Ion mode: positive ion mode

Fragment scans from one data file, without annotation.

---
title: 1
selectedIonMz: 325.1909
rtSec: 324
peakList:
  172.0758: 83
  307.1795: 61
  325.1909: 999

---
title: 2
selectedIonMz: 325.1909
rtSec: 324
peakList:
  92.0282: 178
  172.0756: 99
  325.1908: 999

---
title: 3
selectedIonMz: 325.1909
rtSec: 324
peakList:
  172.0763: 109
  325.1918: 999

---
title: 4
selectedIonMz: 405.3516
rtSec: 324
peakList:
  405.3516: 999

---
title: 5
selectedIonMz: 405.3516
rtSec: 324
peakList:
  92.0282: 999
  405.3505: 767

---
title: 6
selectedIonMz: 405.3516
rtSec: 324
peakList:
  92.0266: 999
  405.3515: 561

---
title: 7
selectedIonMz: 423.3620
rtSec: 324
peakList:
  92.0253: 906
  423.3609: 999

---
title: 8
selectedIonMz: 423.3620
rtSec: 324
peakList:
  92.0278: 791
  423.3612: 999

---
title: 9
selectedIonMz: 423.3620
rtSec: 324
peakList:
  92.0297: 999
  423.3618: 704

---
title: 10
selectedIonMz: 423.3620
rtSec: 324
peakList:
  92.0296: 999
  423.3599: 667

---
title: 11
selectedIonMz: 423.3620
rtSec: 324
peakList:
  92.0254: 999

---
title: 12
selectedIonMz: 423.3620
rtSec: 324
peakList:
  92.0298: 999

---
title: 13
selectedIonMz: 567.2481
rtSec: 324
peakList:
  110.0963: 986
  567.2464: 999

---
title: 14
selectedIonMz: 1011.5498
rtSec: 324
peakList:
  459.3837: 195
  460.3858: 62
  514.2611: 192
  553.2685: 354
  554.2704: 80
  587.4314: 315
  588.4348: 133
  715.4084: 222
  716.4088: 71
  749.4832: 269
  750.4855: 116
  767.4936: 999
  768.4957: 437
  769.4984: 163
  989.5681: 566
  990.5699: 260
  991.5756: 109
  1011.5498: 354

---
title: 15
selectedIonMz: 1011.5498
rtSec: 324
peakList:
  92.0301: 928
  245.0625: 925
  1011.5389: 999

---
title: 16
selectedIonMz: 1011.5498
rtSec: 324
peakList:
  245.0635: 999

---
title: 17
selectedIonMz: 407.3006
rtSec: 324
peakList:
  407.3009: 999

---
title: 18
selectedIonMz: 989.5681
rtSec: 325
peakList:
  85.0285: 840
  92.0263: 999

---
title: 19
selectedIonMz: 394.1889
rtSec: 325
peakList:
  264.0764: 21
  266.0735: 189
  268.0930: 96
  305.0801: 100
  305.2478: 89
  333.1697: 29
  336.0972: 39
  337.1648: 146
  338.1690: 35
  363.2510: 85
  364.2542: 26
  394.1893: 999

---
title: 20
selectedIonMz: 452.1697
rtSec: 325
peakList:
  147.0443: 586
  340.1450: 348
  413.1625: 999
  413.6639: 694

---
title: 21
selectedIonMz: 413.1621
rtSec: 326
peakList:
  266.0735: 189
  268.0930: 96
  277.1440: 152
  287.2372: 53
  305.0801: 100
  305.2478: 89
  337.1648: 146
  363.2510: 85
  394.1893: 999
  395.1924: 149
  413.1626: 536

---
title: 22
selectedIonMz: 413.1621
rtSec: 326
peakList:
  147.0444: 550
  204.1019: 97
  267.1256: 84
  340.1442: 262
  413.1627: 999

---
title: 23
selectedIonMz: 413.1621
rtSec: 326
peakList:
  92.0289: 104
  147.0443: 668
  340.1439: 296
  413.1624: 999

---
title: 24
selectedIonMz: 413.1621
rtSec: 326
peakList:
  147.0440: 578
  340.1430: 338
  413.1617: 999

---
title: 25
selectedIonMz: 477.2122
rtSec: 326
peakList:
  266.0733: 171
  268.0930: 96
  305.0801: 100
  305.2478: 89
  337.1648: 146
  363.2510: 85
  394.1893: 999
  395.1924: 149
  413.1626: 536
  414.1662: 82
  421.1484: 199
  421.6502: 86
  422.1499: 80
  422.6507: 43
  459.6522: 85
  477.2122: 235

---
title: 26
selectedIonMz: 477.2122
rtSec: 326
peakList:
  359.1508: 999

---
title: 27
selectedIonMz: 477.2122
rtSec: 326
peakList:
  92.0278: 999
  359.1478: 856

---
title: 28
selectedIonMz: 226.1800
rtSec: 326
peakList:
  226.1800: 999

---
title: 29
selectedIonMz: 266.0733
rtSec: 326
peakList:
  264.0764: 120
  266.0733: 999

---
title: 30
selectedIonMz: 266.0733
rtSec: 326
peakList:
  62.0192: 999
  79.0218: 464
  165.0069: 612
